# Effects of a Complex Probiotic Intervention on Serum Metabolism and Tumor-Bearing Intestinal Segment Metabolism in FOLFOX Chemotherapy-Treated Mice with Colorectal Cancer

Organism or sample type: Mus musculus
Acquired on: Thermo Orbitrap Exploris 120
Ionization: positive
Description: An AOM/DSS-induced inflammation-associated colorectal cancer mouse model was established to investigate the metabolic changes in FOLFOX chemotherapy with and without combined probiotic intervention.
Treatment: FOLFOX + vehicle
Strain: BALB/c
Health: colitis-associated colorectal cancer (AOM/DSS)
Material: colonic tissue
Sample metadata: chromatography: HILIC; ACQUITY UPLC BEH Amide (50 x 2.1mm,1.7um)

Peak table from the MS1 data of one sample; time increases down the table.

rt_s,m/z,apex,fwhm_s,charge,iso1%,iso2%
81,504.405,4.3e5,13,1,39,-
81,510.355,4.0e5,6,-,-,-
81,127.123,3.2e5,14,-,-,-
81,572.334,2.8e5,6,-,-,-
81,473.155,2.3e5,6,-,-,-
81,554.286,2.3e5,8,-,-,-
82,794.605,7.0e5,9,-,-,-
82,629.358,3.6e5,4,1,41,-
82,464.373,2.9e5,9,-,-,-
82,508.339,2.5e5,7,-,-,-
82,482.274,2.4e5,3,-,-,-
82,796.624,2.3e5,8,-,-,-
83,766.574,8.5e5,9,1,47,-
83,530.287,7.8e5,7,-,-,-
83,515.314,6.8e5,5,-,-,-
83,72.482,5.4e5,4,-,-,-
83,416.300,4.7e5,7,-,-,-
83,1053.571,4.6e5,5,1,56,-
83,1069.543,4.0e5,5,1,61,30
83,463.270,2.8e5,3,-,-,-
83,497.305,2.5e5,9,-,-,-
83,716.299,2.4e5,5,-,-,-
83,606.414,2.3e5,6,-,-,-
83,718.575,2.3e5,16,1,50,-
83,550.350,2.3e5,6,-,-,-
83,1167.626,2.3e5,3,-,-,-
83,806.569,2.6e6,9,1,46,-
83,808.584,2.4e6,11,1,52,-
83,480.404,2.0e6,9,1,34,-
83,464.283,1.6e6,5,1,26,-
83,1048.615,1.5e6,3,1,53,17
83,732.553,1.3e6,17,1,43,-
83,834.600,1.2e6,10,1,57,-
83,746.606,1.2e6,16,1,44,-
83,478.389,1.0e6,9,-,-,-
83,536.324,7.7e5,5,1,15,-
83,482.295,5.7e5,5,1,23,-
83,838.631,5.4e5,9,1,56,-
83,597.289,5.1e5,6,1,35,-
83,84.286,4.8e5,15,-,-,-
83,1065.642,4.7e5,3,1,51,-
83,832.584,4.1e5,17,1,65,-
83,84.510,3.8e5,17,-,-,-
83,86.953,3.7e5,10,-,-,-
83,792.592,3.6e5,7,1,49,-
83,742.575,3.6e5,12,1,46,-
83,814.630,3.0e5,15,1,56,-
83,90.067,3.0e5,9,-,-,-
83,87.401,2.5e5,17,-,-,-
84,1029.574,1.9e6,4,1,62,-
84,440.373,1.6e6,11,-,-,-
84,472.342,1.3e6,9,1,37,-
84,1046.601,1.0e6,3,1,45,-
84,744.590,6.5e5,15,1,50,-
84,756.553,5.7e5,17,1,49,-
84,768.590,5.4e5,8,1,51,-
84,622.407,4.7e5,13,1,34,-
84,795.610,3.3e5,11,-,-,-
84,768.384,3.1e5,4,-,-,-
84,548.334,2.7e5,7,-,-,-
84,344.254,2.7e5,7,-,-,-
84,579.276,2.6e5,5,-,-,-
84,611.266,2.6e5,3,-,-,-
84,517.329,2.6e5,8,-,-,-
84,562.250,2.4e5,5,-,-,-
85,496.272,9.8e5,5,1,32,-
85,258.145,9.0e5,10,-,-,-
85,1027.558,5.7e5,4,1,58,-
85,127.073,3.6e5,7,-,-,-
85,770.604,3.4e5,11,-,-,-
85,1051.555,3.0e5,4,1,51,-
85,552.239,2.9e6,5,1,29,-
85,559.341,2.6e6,5,1,30,-
85,482.324,6.4e5,7,1,36,-
85,257.113,4.2e5,9,-,-,-
85,426.327,3.3e5,11,-,-,-
85,1044.585,2.9e5,3,1,66,-
85,672.304,2.9e5,5,-,-,-
85,766.369,2.6e5,3,-,-,-
85,563.266,2.6e5,7,-,-,-
86,226.082,2.0e6,6,1,10,-
86,253.093,5.3e5,7,-,-,-
86,574.221,4.8e5,5,-,-,-
86,441.376,4.1e5,11,-,-,-
86,479.392,3.7e5,9,-,-,-
86,362.121,3.2e5,7,-,-,-
86,558.247,3.0e5,3,-,-,-
86,772.582,2.6e5,17,-,-,-
86,590.195,2.3e5,3,-,-,-
87,442.389,9.8e5,11,1,28,-
87,474.358,8.8e5,11,1,32,-
87,289.139,5.5e5,8,-,-,-
87,275.075,4.4e5,5,-,-,-
87,581.322,3.3e5,4,-,-,-
87,337.085,3.3e5,5,-,-,-
87,711.337,2.8e5,3,-,-,-
87,451.361,1.3e6,11,-,-,-
87,291.049,9.0e5,5,-,-,-
87,334.100,6.8e5,4,-,-,-
87,550.224,5.7e5,4,-,-,-
87,99.055,4.7e5,30,-,-,-
87,156.040,4.1e5,3,-,-,-
87,598.431,3.7e5,4,-,-,-
87,726.538,3.5e5,17,-,-,-
87,648.306,3.4e5,5,1,44,-
87,170.092,3.0e5,26,-,-,-
87,113.046,3.0e5,13,-,-,-
87,508.303,2.9e5,9,-,-,-
88,108.055,2.5e6,10,-,-,-
88,190.050,1.0e6,4,-,-,-
88,512.267,9.5e5,4,1,32,-
88,534.250,5.6e5,4,-,-,-
88,780.551,5.6e5,11,1,70,-
88,774.542,4.2e5,22,1,33,-
88,365.135,3.7e5,7,-,-,-
88,557.326,3.3e5,3,-,-,-
88,470.325,3.2e5,11,-,-,-
88,772.525,2.5e5,19,-,-,-
88,804.552,2.3e5,9,1,68,-
88,289.150,2.3e5,5,-,-,-
89,578.246,5.0e5,5,-,-,-
89,74.060,4.8e5,22,-,-,-
89,140.118,4.6e5,25,-,-,-
89,317.153,4.5e5,4,-,-,-
89,792.551,4.3e5,26,1,56,-
89,424.305,3.8e5,11,-,-,-
89,798.539,3.5e5,7,1,55,-
89,418.226,3.4e5,5,-,-,-
89,745.557,2.9e5,20,-,-,-
89,728.557,2.8e5,15,-,-,-
89,96.922,2.6e5,15,-,-,-
89,112.896,2.6e5,7,-,-,-
89,381.264,2.5e5,9,-,-,-
89,438.358,2.4e5,14,-,-,-
89,790.536,2.3e5,8,-,-,-
89,778.572,2.2e5,20,-,-,-
89,724.527,1.4e6,23,1,49,-
89,768.552,1.4e6,24,-,-,-
89,752.557,1.2e6,26,1,51,17
89,750.543,1.0e6,22,1,46,-
89,748.527,7.9e5,22,1,57,-
89,302.088,6.2e5,21,-,-,-
89,796.525,4.3e5,5,1,53,-
89,90.055,4.1e5,35,-,-,-
89,776.557,4.1e5,25,1,51,-
89,764.522,3.4e5,18,1,54,-
89,766.536,3.0e5,17,-,-,-
89,820.524,2.4e5,5,-,-,-
89,824.556,2.2e5,5,-,-,-
90,87.055,3.7e5,33,-,-,-
90,150.076,2.7e5,11,-,-,-
90,716.523,2.3e5,19,-,-,-
90,111.091,2.3e5,28,-,-,-
90,258.095,2.2e5,5,-,-,-
91,164.057,7.9e5,7,-,-,-
91,702.541,3.5e5,16,-,-,-
91,446.326,1.4e6,9,1,30,-
91,126.066,8.2e5,7,-,-,-
91,204.086,7.7e5,6,-,-,-
91,236.113,5.1e5,6,-,-,-
91,592.209,4.9e5,9,-,-,-
91,240.069,3.8e5,4,-,-,-
92,599.312,4.6e5,8,1,36,-
92,606.415,2.7e5,6,-,-,-
92,706.538,2.4e5,19,-,-,-
92,775.577,2.2e5,10,-,-,-
93,1031.590,2.0e6,4,1,58,28
93,271.092,1.1e6,5,-,-,-
93,265.154,8.1e5,5,-,-,-
93,1048.616,6.2e5,5,1,68,-
93,583.339,5.4e5,9,1,41,-
93,803.605,4.5e5,9,1,66,-
93,594.376,4.4e5,6,-,-,-
93,1053.571,4.3e5,5,1,65,-
93,1069.545,3.4e5,4,-,-,-
93,657.291,1.8e6,4,1,36,16
93,805.621,1.5e6,9,1,50,-
93,412.342,1.1e6,11,1,31,-
93,462.267,1.0e6,9,1,21,-
93,421.247,7.7e5,7,-,-,-
93,376.189,5.6e5,7,-,-,-
93,394.226,4.9e5,7,-,-,-
93,596.344,3.1e5,5,-,-,-
93,628.363,2.4e5,5,-,-,-
94,141.999,1.9e6,5,-,-,-
94,576.236,1.2e6,9,1,24,-
94,560.263,6.5e5,9,1,34,-
94,1082.670,3.3e5,4,1,61,-
94,442.353,3.2e5,8,-,-,-
94,438.297,2.2e5,8,-,-,-
94,422.326,2.2e6,9,1,27,-
94,263.142,1.2e6,7,1,17,-
94,336.101,1.2e6,3,1,18,-
94,746.567,4.0e5,27,-,-,-
94,85.029,3.6e5,13,-,-,-
94,196.083,3.3e5,6,-,-,-
94,216.098,3.2e5,5,-,-,-
94,186.112,2.9e5,9,-,-,-
94,557.255,2.7e5,6,-,-,-
94,100.039,2.5e5,33,-,-,-
94,143.995,2.5e5,6,-,-,-
94,294.062,2.3e5,15,-,-,-
94,356.262,2.3e5,5,-,-,-
95,90.410,6.4e5,9,-,-,-
95,318.181,3.5e5,5,-,-,-
95,244.190,3.4e5,4,-,-,-
95,90.521,3.4e5,9,-,-,-
95,180.088,2.9e5,5,-,-,-
95,129.102,2.7e5,11,-,-,-
95,126.102,2.6e5,25,-,-,-
95,86.096,2.5e5,31,-,-,-
96,113.071,8.5e5,25,-,-,-
96,225.090,7.8e5,5,-,-,-
96,744.552,6.1e5,22,-,-,-
96,182.048,5.3e5,4,-,-,-
96,326.037,3.7e5,5,-,-,-
96,304.075,3.1e5,7,-,-,-
96,799.668,1.1e6,9,1,47,26
96,312.130,9.9e5,5,-,-,-
96,835.665,9.3e5,7,1,54,24
96,90.186,8.6e5,9,-,-,-
96,219.076,3.9e5,9,-,-,-
96,122.071,3.3e5,30,-,-,-
97,108.055,2.9e6,14,1,7,-
97,394.295,2.9e6,7,1,24,-
97,293.059,1.6e6,17,-,-,-
97,407.203,1.5e6,5,1,23,13
97,452.261,1.0e6,5,1,29,-
97,833.650,1.0e6,6,1,54,-
97,464.387,8.9e5,8,1,28,-
97,78.175,8.2e5,3,-,-,-
97,849.624,7.2e5,5,1,57,-
97,851.639,6.1e5,5,1,48,-
97,70.029,6.0e5,32,-,-,-
97,122.081,4.7e5,28,-,-,-
97,90.297,4.0e5,9,-,-,-
97,797.654,4.0e5,7,1,54,-
97,611.267,2.8e5,4,-,-,-
97,188.176,2.6e5,13,-,-,-
98,440.337,2.6e6,7,1,28,-
98,384.310,7.3e5,9,1,25,-
98,165.066,4.8e5,29,-,-,-
98,227.114,3.9e5,9,-,-,-
98,796.581,3.3e5,26,1,59,-
98,335.127,3.2e5,5,-,-,-
98,380.185,2.8e5,5,-,-,-
98,118.032,1.2e6,23,-,-,-
98,781.623,5.9e5,7,1,58,-
98,426.267,3.9e5,7,-,-,-
98,330.238,3.8e5,6,-,-,-
98,184.003,3.7e5,19,-,-,-
98,286.089,3.3e5,10,-,-,-
98,543.317,3.0e5,6,-,-,-
99,382.295,6.4e5,6,1,22,-
99,547.341,4.2e5,5,1,43,-
99,779.608,2.6e5,11,-,-,-
99,102.091,2.5e5,17,-,-,-
100,298.114,1.9e6,6,1,11,-
100,259.103,1.3e6,5,-,-,-
100,419.286,9.0e5,5,1,25,-
100,755.608,6.2e5,7,1,45,-
100,438.321,2.5e6,11,1,29,-
100,392.279,1.5e6,9,1,28,-
100,374.228,1.1e6,5,-,-,-
100,415.291,6.8e5,5,1,32,-
100,745.624,6.0e5,8,-,-,-
100,743.607,4.8e5,7,-,-,-
100,536.406,2.8e5,6,-,-,-
100,357.283,2.5e5,10,-,-,-
101,414.321,1.6e6,7,1,26,-
101,769.560,1.5e6,9,1,48,18
101,728.575,8.1e5,7,-,-,-
101,751.577,6.7e5,7,-,-,-
101,104.992,4.8e5,18,-,-,-
101,436.355,4.5e5,7,-,-,-
101,392.210,3.6e5,7,-,-,-
101,548.407,2.9e5,11,-,-,-
101,115.086,2.6e5,9,-,-,-
102,81.290,1.8e6,6,-,-,-
102,77.951,1.3e6,3,-,-,-
102,753.592,1.3e6,7,1,49,-
102,81.066,9.4e5,6,-,-,-
102,81.402,7.8e5,6,-,-,-
102,767.544,6.3e5,7,-,-,-
102,329.149,4.9e5,5,-,-,-
102,81.178,3.7e5,7,-,-,-
102,1131.825,2.8e5,3,1,81,-
102,826.506,2.7e5,7,-,-,-
102,434.339,2.3e5,5,-,-,-
102,482.294,6.4e5,5,1,28,-
102,736.576,3.9e5,34,-,-,-
102,1109.844,3.8e5,7,1,81,-
102,517.329,2.7e5,3,-,-,-
102,1080.363,2.6e5,5,-,-,-
102,1084.824,2.6e5,5,2,93,-
102,504.275,2.4e5,3,-,-,-
102,484.363,2.3e5,3,-,-,-
102,1004.626,2.3e5,6,-,-,-
103,140.002,2.8e6,28,-,-,-
103,184.073,2.8e6,7,-,-,-
103,597.286,2.7e6,5,1,30,12
103,264.108,2.2e6,11,1,15,-
103,412.306,1.3e6,11,1,26,-
103,715.572,1.1e6,6,1,27,-
103,520.376,1.1e6,5,1,38,-
103,302.215,9.1e5,5,1,23,-
103,183.061,8.9e5,24,-,-,-
103,464.282,6.7e5,5,-,-,-
103,166.051,5.4e5,28,-,-,-
103,82.393,4.3e5,6,-,-,-
103,500.303,4.2e5,5,-,-,-
103,590.319,4.2e5,5,-,-,-
103,726.057,3.6e5,5,-,-,-
103,88.076,3.4e5,31,-,-,-
103,988.655,3.0e5,5,1,61,-
103,618.217,3.0e5,7,-,-,-
103,152.056,2.8e5,4,-,-,-
103,801.543,2.6e5,4,-,-,-
103,390.263,2.6e5,9,-,-,-
103,222.055,2.3e5,11,-,-,-
103,304.230,2.3e5,3,-,-,-
103,713.555,2.2e5,4,-,-,-
104,78.398,2.1e6,5,-,-,-
104,77.951,1.7e6,3,-,-,-
104,356.279,1.4e6,9,-,-,-
104,723.543,1.3e6,5,-,-,-
104,704.513,1.3e6,6,-,-,-
104,714.561,1.3e6,4,2,89,-
104,199.001,8.9e5,30,-,-,-
104,722.546,8.4e5,4,2,113,-
104,167.048,7.9e5,27,-,-,-
104,1065.848,7.3e5,4,2,93,-
104,158.012,7.1e5,25,-,-,-
104,80.618,6.2e5,6,-,-,-
104,205.060,6.2e5,10,-,-,-
104,711.543,5.0e5,5,1,39,-
104,518.360,4.1e5,5,-,-,-
104,383.789,4.0e5,5,-,-,-
104,761.636,3.9e5,9,1,46,-
104,175.896,3.7e5,7,-,-,-
104,534.393,3.6e5,5,-,-,-
104,391.777,3.6e5,4,-,-,-
104,304.165,3.4e5,3,-,-,-
104,716.061,3.3e5,5,-,-,-
104,516.341,2.7e5,4,-,-,-
104,532.375,2.6e5,4,-,-,-
104,80.729,2.5e5,5,-,-,-
104,699.542,2.5e5,5,-,-,-
104,229.154,2.3e5,3,-,-,-
104,1076.838,2.3e5,3,-,-,-
104,739.514,1.1e6,5,1,44,-
104,142.035,7.5e5,22,-,-,-
104,76.618,6.2e5,5,-,-,-
104,201.087,5.8e5,5,-,-,-
104,154.168,4.6e5,3,-,-,-
104,606.294,4.4e5,4,-,-,-
104,1168.896,4.2e5,3,1,67,-
104,727.515,3.9e5,3,-,-,-
104,371.264,3.7e5,5,-,-,-
104,76.730,2.5e5,5,-,-,-
104,687.542,2.3e5,4,-,-,-
105,566.322,1.1e6,5,1,29,-
105,582.294,7.9e5,5,1,35,-
105,148.043,7.2e5,6,-,-,-
105,300.199,7.0e5,5,-,-,-
105,564.393,5.4e5,3,-,-,-
105,199.999,4.4e5,25,-,-,-
105,398.290,3.0e5,10,-,-,-
105,98.975,2.2e5,24,-,-,-
106,108.055,3.0e6,9,-,-,-
106,492.345,3.0e6,5,1,29,-
106,178.134,2.8e6,4,1,10,-
106,148.075,8.7e5,4,-,-,-
106,78.173,6.0e5,5,-,-,-
106,124.024,5.0e5,32,-,-,-
106,528.340,3.3e5,4,-,-,-
106,302.064,3.3e5,10,-,-,-
106,510.296,3.1e5,3,-,-,-
106,530.358,2.4e5,5,-,-,-
106,608.464,2.9e6,5,1,41,-
106,488.312,2.6e6,4,1,32,-
106,502.269,2.1e6,4,1,24,-
106,342.263,2.0e6,5,1,23,-
106,408.274,8.0e5,5,-,-,-
106,163.050,7.6e5,26,-,-,-
106,366.263,5.2e5,6,-,-,-
106,528.308,4.7e5,5,-,-,-
106,130.159,4.5e5,31,-,-,-
106,89.034,3.5e5,17,-,-,-
106,673.529,3.4e5,5,-,-,-
106,72.081,3.1e5,24,-,-,-
106,931.650,3.0e5,3,-,-,-
106,75.061,2.8e5,4,-,-,-
106,1007.641,2.7e5,3,-,-,-
106,407.232,2.6e5,3,-,-,-
106,512.310,2.5e5,3,-,-,-
107,606.449,2.4e6,4,1,39,-
107,309.090,1.8e6,4,1,14,-
107,794.371,1.4e6,3,1,39,-
107,604.433,1.4e6,5,1,33,-
